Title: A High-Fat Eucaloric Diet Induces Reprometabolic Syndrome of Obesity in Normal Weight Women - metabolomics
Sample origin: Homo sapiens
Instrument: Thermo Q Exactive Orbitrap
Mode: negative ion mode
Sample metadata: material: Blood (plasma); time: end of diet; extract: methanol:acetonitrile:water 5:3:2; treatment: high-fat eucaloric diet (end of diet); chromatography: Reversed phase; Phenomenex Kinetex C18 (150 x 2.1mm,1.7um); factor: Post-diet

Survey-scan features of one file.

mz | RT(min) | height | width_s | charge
894.549 | 2.07 | 5.5e4 | 12 | -
612.332 | 2.07 | 5.3e4 | 5 | -
272.187 | 2.07 | 4.9e4 | 1 | -
319.195 | 2.07 | 4.8e4 | 9 | -
225.149 | 2.07 | 3.4e4 | 2 | -
465.305 | 2.08 | 4.0e5 | 3 | 1
431.177 | 2.08 | 1.5e5 | 4 | 1
271.192 | 2.08 | 1.4e5 | 3 | -
579.226 | 2.08 | 7.8e4 | 3 | -
445.193 | 2.08 | 7.4e4 | 3 | -
226.181 | 2.08 | 6.8e4 | 2 | -
538.316 | 2.08 | 5.6e4 | 6 | -
262.976 | 2.08 | 5.2e4 | 10 | -
422.258 | 2.08 | 4.8e4 | 4 | -
235.101 | 2.08 | 4.8e4 | 3 | -
277.145 | 2.09 | 1.3e5 | 4 | -
162.953 | 2.09 | 4.3e5 | 2 | -
164.950 | 2.09 | 6.8e4 | 2 | -
167.107 | 2.10 | 2.3e5 | 7 | -
295.192 | 2.10 | 4.3e4 | 2 | -
253.145 | 2.10 | 4.1e4 | 2 | -
391.271 | 2.10 | 3.7e4 | 2 | -
119.034 | 2.10 | 4.4e5 | 43 | -
282.208 | 2.10 | 3.0e5 | 5 | 1
359.263 | 2.10 | 2.1e5 | 9 | -
357.229 | 2.10 | 5.6e4 | 6 | -
321.193 | 2.10 | 3.7e4 | 2 | -
371.139 | 2.11 | 3.6e5 | 7 | 1
359.119 | 2.11 | 6.2e4 | 7 | -
333.210 | 2.11 | 5.9e4 | 10 | -
225.186 | 2.11 | 5.0e4 | 3 | -
501.112 | 2.11 | 4.2e4 | 4 | -
436.283 | 2.11 | 4.1e4 | 4 | -
365.183 | 2.11 | 1.0e5 | 7 | -
347.226 | 2.12 | 6.1e4 | 7 | -
830.592 | 2.12 | 5.7e4 | 18 | -
155.045 | 2.12 | 4.1e4 | 6 | -
425.131 | 2.13 | 1.1e5 | 11 | -
357.247 | 2.13 | 1.1e5 | 14 | -
411.385 | 2.13 | 8.3e4 | 8 | -
360.266 | 2.13 | 5.5e4 | 6 | -
361.242 | 2.13 | 3.9e4 | 2 | -
468.192 | 2.13 | 4.1e5 | 11 | 1
417.268 | 2.13 | 3.4e5 | 11 | 1
403.253 | 2.13 | 3.4e5 | 9 | 1
852.575 | 2.13 | 3.2e5 | 25 | 1
419.152 | 2.13 | 2.8e5 | 14 | -
229.181 | 2.13 | 2.7e5 | 8 | -
309.208 | 2.13 | 2.5e5 | 4 | 1
406.272 | 2.13 | 1.9e5 | 8 | -
285.186 | 2.13 | 1.9e5 | 4 | -
804.575 | 2.13 | 1.6e5 | 25 | 1
407.283 | 2.13 | 1.2e5 | 17 | -
790.562 | 2.13 | 1.1e5 | 20 | -
421.263 | 2.13 | 1.1e5 | 15 | -
367.199 | 2.13 | 9.1e4 | 8 | -
329.176 | 2.13 | 9.0e4 | 3 | -
481.266 | 2.13 | 8.8e4 | 11 | -
448.170 | 2.13 | 8.0e4 | 8 | -
829.577 | 2.13 | 7.6e4 | 24 | -
219.102 | 2.13 | 7.2e4 | 2 | -
353.184 | 2.13 | 6.7e4 | 8 | -
93.399 | 2.13 | 6.5e4 | 26 | -
379.199 | 2.13 | 5.9e4 | 5 | -
587.239 | 2.13 | 5.5e4 | 5 | -
365.141 | 2.13 | 5.1e4 | 6 | -
140.034 | 2.13 | 4.8e4 | 2 | -
341.252 | 2.13 | 4.8e4 | 5 | -
857.677 | 2.13 | 4.8e4 | 3 | -
91.842 | 2.13 | 4.5e4 | 17 | -
233.155 | 2.13 | 4.4e4 | 4 | -
96.066 | 2.13 | 4.2e4 | 2 | -
851.565 | 2.14 | 3.3e5 | 23 | -
459.203 | 2.14 | 3.0e5 | 4 | 1
211.134 | 2.14 | 2.8e5 | 3 | -
867.596 | 2.14 | 1.9e5 | 22 | -
890.593 | 2.14 | 1.4e5 | 27 | -
451.307 | 2.14 | 1.2e5 | 3 | -
843.593 | 2.14 | 1.1e5 | 15 | -
876.577 | 2.14 | 1.1e5 | 20 | -
437.292 | 2.14 | 9.8e4 | 3 | -
435.279 | 2.14 | 9.1e4 | 19 | -
844.607 | 2.14 | 7.9e4 | 41 | -
371.066 | 2.14 | 7.0e4 | 2 | -
297.207 | 2.14 | 6.0e4 | 4 | -
467.208 | 2.14 | 4.5e4 | 9 | -
174.067 | 2.15 | 1.1e5 | 5 | -
115.029 | 2.15 | 1.1e5 | 6 | -
112.050 | 2.15 | 9.9e4 | 4 | -
172.070 | 2.15 | 8.4e4 | 7 | -
224.094 | 2.15 | 8.3e4 | 1 | -
243.100 | 2.15 | 7.8e4 | 5 | -
137.071 | 2.15 | 6.1e4 | 3 | -
200.057 | 2.15 | 5.5e4 | 6 | -
176.046 | 2.15 | 4.8e4 | 4 | -
446.171 | 2.16 | 3.7e5 | 16 | 1
285.208 | 2.16 | 2.8e5 | 3 | -
803.565 | 2.16 | 2.3e5 | 20 | -
433.152 | 2.16 | 2.1e5 | 7 | 1
828.572 | 2.16 | 2.0e5 | 22 | -
474.222 | 2.16 | 1.6e5 | 3 | -
225.111 | 2.16 | 1.2e5 | 3 | -
283.110 | 2.16 | 1.1e5 | 5 | -
505.160 | 2.16 | 1.1e5 | 9 | -
487.419 | 2.16 | 1.1e5 | 2 | -
421.149 | 2.16 | 9.7e4 | 14 | -
463.329 | 2.16 | 9.7e4 | 2 | -
339.236 | 2.16 | 8.9e4 | 14 | -
213.186 | 2.16 | 7.3e4 | 6 | -
420.153 | 2.16 | 6.6e4 | 12 | -
149.133 | 2.16 | 6.5e4 | 1 | -
497.168 | 2.16 | 6.2e4 | 11 | -
877.581 | 2.16 | 5.9e4 | 19 | -
203.057 | 2.16 | 5.3e4 | 3 | -
842.588 | 2.16 | 2.8e5 | 28 | -
371.244 | 2.16 | 1.0e5 | 3 | -
467.252 | 2.16 | 8.5e4 | 31 | -
868.603 | 2.16 | 8.0e4 | 26 | -
327.218 | 2.16 | 7.2e4 | 7 | -
329.234 | 2.16 | 5.4e4 | 5 | -
222.120 | 2.16 | 5.2e4 | 2 | -
445.369 | 2.16 | 4.8e4 | 6 | -
230.184 | 2.16 | 3.9e4 | 4 | -
431.177 | 2.17 | 1.7e5 | 3 | -
385.171 | 2.17 | 1.4e5 | 9 | -
430.871 | 2.17 | 7.0e4 | 1 | -
389.336 | 2.17 | 6.7e4 | 2 | -
319.177 | 2.17 | 5.5e4 | 10 | -
223.118 | 2.17 | 4.4e4 | 2 | -
91.020 | 2.18 | 1.6e5 | 1 | -
225.149 | 2.18 | 1.1e5 | 3 | -
428.874 | 2.18 | 8.6e4 | 2 | -
102.955 | 2.18 | 8.4e4 | 58 | -
353.209 | 2.18 | 1.2e5 | 4 | -
176.057 | 2.18 | 4.1e4 | 2 | -
871.692 | 2.19 | 4.9e4 | 12 | -
391.271 | 2.19 | 4.2e4 | 4 | -
249.150 | 2.19 | 3.5e4 | 1 | -
143.045 | 2.19 | 3.4e4 | 3 | -
91.021 | 2.19 | 3.9e5 | 2 | -
297.047 | 2.19 | 2.0e5 | 2 | -
253.181 | 2.19 | 1.6e5 | 2 | -
359.084 | 2.19 | 1.6e5 | 2 | -
504.165 | 2.20 | 2.2e5 | 9 | -
491.144 | 2.20 | 1.1e5 | 9 | -
891.596 | 2.20 | 8.4e4 | 29 | -
445.193 | 2.20 | 7.2e4 | 3 | -
795.576 | 2.20 | 4.7e4 | 3 | -
335.223 | 2.20 | 3.5e4 | 3 | -
479.119 | 2.20 | 3.4e4 | 2 | -
255.197 | 2.21 | 1.9e5 | 10 | -
390.277 | 2.21 | 1.1e5 | 21 | -
315.254 | 2.21 | 1.0e5 | 5 | -
381.196 | 2.21 | 7.0e4 | 7 | -
169.061 | 2.21 | 5.5e4 | 2 | -
361.242 | 2.21 | 5.2e4 | 5 | -
257.176 | 2.21 | 3.5e5 | 2 | -
421.300 | 2.21 | 9.2e4 | 18 | -
106.043 | 2.21 | 6.8e4 | 2 | -
115.014 | 2.21 | 5.3e4 | 2 | -
451.307 | 2.22 | 1.8e5 | 3 | -
285.186 | 2.22 | 7.0e4 | 2 | -
112.998 | 2.22 | 4.3e4 | 3 | -
241.181 | 2.23 | 2.6e5 | 8 | 1
437.292 | 2.23 | 1.3e5 | 3 | -
531.249 | 2.23 | 8.3e4 | 24 | -
653.359 | 2.23 | 6.4e4 | 13 | -
535.412 | 2.23 | 6.2e4 | 2 | -
766.539 | 2.23 | 4.2e4 | 3 | -
453.323 | 2.23 | 3.2e5 | 3 | 1
299.223 | 2.23 | 1.1e5 | 3 | -
451.292 | 2.23 | 6.7e4 | 6 | -
351.226 | 2.23 | 6.5e4 | 10 | -
551.364 | 2.23 | 5.0e4 | 5 | -
477.344 | 2.24 | 1.4e5 | 2 | -
501.435 | 2.24 | 1.3e5 | 2 | -
239.126 | 2.24 | 1.1e5 | 2 | -
579.412 | 2.24 | 8.9e4 | 2 | -
253.142 | 2.24 | 8.2e4 | 1 | -
293.213 | 2.24 | 6.7e4 | 2 | -
373.260 | 2.24 | 5.0e4 | 6 | -
323.223 | 2.24 | 7.1e4 | 6 | -
612.332 | 2.24 | 5.8e4 | 4 | -
221.154 | 2.25 | 9.2e4 | 3 | -
227.202 | 2.25 | 2.0e5 | 4 | -
237.150 | 2.25 | 1.6e5 | 2 | -
190.062 | 2.25 | 7.6e4 | 3 | -
754.576 | 2.25 | 6.5e4 | 6 | -
257.116 | 2.25 | 5.7e4 | 3 | -
135.038 | 2.25 | 5.4e4 | 3 | -
418.344 | 2.25 | 4.7e4 | 5 | -
367.215 | 2.26 | 4.0e5 | 13 | 1
104.024 | 2.26 | 2.8e5 | 3 | -
243.197 | 2.26 | 2.5e5 | 6 | -
449.295 | 2.26 | 2.3e5 | 11 | -
267.197 | 2.26 | 1.0e5 | 6 | -
343.268 | 2.26 | 7.8e4 | 24 | -
339.327 | 2.26 | 6.9e4 | 4 | -
307.203 | 2.26 | 6.2e4 | 10 | -
164.065 | 2.26 | 4.8e4 | 3 | -
